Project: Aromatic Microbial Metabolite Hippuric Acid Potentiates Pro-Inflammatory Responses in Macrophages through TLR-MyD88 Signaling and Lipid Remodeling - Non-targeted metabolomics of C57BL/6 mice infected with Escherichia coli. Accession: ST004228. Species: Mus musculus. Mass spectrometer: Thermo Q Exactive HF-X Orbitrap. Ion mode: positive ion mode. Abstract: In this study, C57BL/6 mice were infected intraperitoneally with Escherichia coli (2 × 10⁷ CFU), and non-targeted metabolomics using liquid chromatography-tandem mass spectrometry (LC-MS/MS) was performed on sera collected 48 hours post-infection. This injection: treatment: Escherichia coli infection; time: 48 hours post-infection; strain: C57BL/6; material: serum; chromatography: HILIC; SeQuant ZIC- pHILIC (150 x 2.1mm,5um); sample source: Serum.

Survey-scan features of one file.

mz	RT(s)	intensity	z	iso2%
205.0976	171	1.4e6	-	-
130.0502	171	1.3e6	-	-
145.0612	171	1.2e6	-	-
159.0921	171	1.1e6	-	-
118.0654	171	1.0e6	-	-
249.1855	171	9.9e5	-	-
218.1392	171	9.8e5	-	-
223.1697	171	9.4e5	-	-
80.0497	171	9.1e5	-	-
400.2700	171	7.5e5	-	-
365.2329	171	7.0e5	-	-
295.0575	171	6.4e5	-	-
105.0702	171	6.4e5	-	-
93.0702	171	6.2e5	-	-
164.0379	171	6.2e5	-	-
76.0395	171	5.7e5	-	-
219.1385	171	5.6e5	-	-
265.1804	171	5.0e5	-	-
213.0955	171	4.9e5	-	-
198.1130	171	4.4e5	-	-
528.2350	171	3.9e5	-	-
57.7678	171	3.7e5	-	-
508.3772	171	3.4e5	-	-
330.1705	171	3.2e5	-	-
125.0430	172	5.5e6	-	-
203.0779	172	2.8e6	-	-
247.1293	172	2.2e6	-	-
128.0458	172	1.5e6	-	-
538.0446	172	1.0e6	-	-
224.0593	172	9.9e5	-	-
232.0699	172	6.1e5	-	-
182.0201	172	5.3e5	-	-
135.1171	172	5.0e5	-	-
57.7673	172	5.0e5	-	-
375.1556	172	3.9e5	-	-
209.1541	172	3.4e5	-	-
154.0977	173	3.4e6	-	-
232.1185	173	2.7e6	-	-
153.0703	173	2.6e6	-	-
226.1443	173	1.7e6	-	-
116.0709	173	1.5e6	-	-
263.1031	173	1.4e6	-	-
332.2436	173	1.2e6	-	-
127.0505	173	1.1e6	-	-
153.0714	173	1.1e6	-	-
115.0505	173	9.7e5	-	-
592.3704	173	6.9e5	-	-
120.0447	173	6.6e5	-	-
164.0922	173	6.4e5	-	-
186.0766	173	5.3e5	-	-
194.0929	173	5.1e5	-	-
153.1276	173	4.8e5	-	-
101.0712	173	4.1e5	-	-
179.0819	173	3.3e5	-	-
446.3117	173	2.8e5	-	-
158.0816	174	5.8e6	1	-
153.0624	174	2.6e6	-	-
231.1418	174	2.2e6	-	-
219.0803	174	1.7e6	-	-
543.0386	174	1.5e6	-	-
222.0800	174	1.3e6	-	-
140.0710	174	1.0e6	-	-
138.0553	174	9.9e5	-	-
153.0614	174	9.4e5	-	-
269.1388	174	8.2e5	-	-
160.0431	174	7.8e5	-	-
545.0368	174	7.3e5	-	-
126.0665	174	6.3e5	-	-
256.1661	174	6.2e5	-	-
330.2281	174	4.8e5	-	-
124.0859	174	4.8e5	-	-
327.2323	174	3.1e5	-	-
307.0210	175	2.8e6	-	-
98.0603	175	6.7e5	-	-
174.1493	175	3.5e5	-	-
125.0713	175	3.5e5	-	-
301.2167	175	3.2e5	-	-
180.0659	176	4.9e6	1	-
176.0922	176	7.8e5	-	-
109.0321	176	3.9e5	-	-
142.0865	176	3.5e5	-	-
233.0925	178	3.7e6	1	-
260.1861	178	2.2e6	1	-
130.0655	178	1.7e6	-	-
520.3177	178	3.9e5	-	-
212.0894	178	3.1e5	-	-
250.0939	180	1.8e6	1	-
142.0866	180	1.4e6	-	-
139.0506	180	7.8e5	-	-
160.0761	180	5.1e5	-	-
306.1374	180	4.1e5	-	-
128.1073	180	3.5e5	-	-
212.0898	180	3.2e5	-	-
144.9825	181	1.0e6	-	-
223.1081	181	4.7e5	-	-
380.2565	181	4.5e5	-	-
132.1023	181	4.3e5	-	-
256.0854	181	4.1e5	-	-
218.1109	181	2.8e5	-	-
182.0486	182	4.8e5	-	-
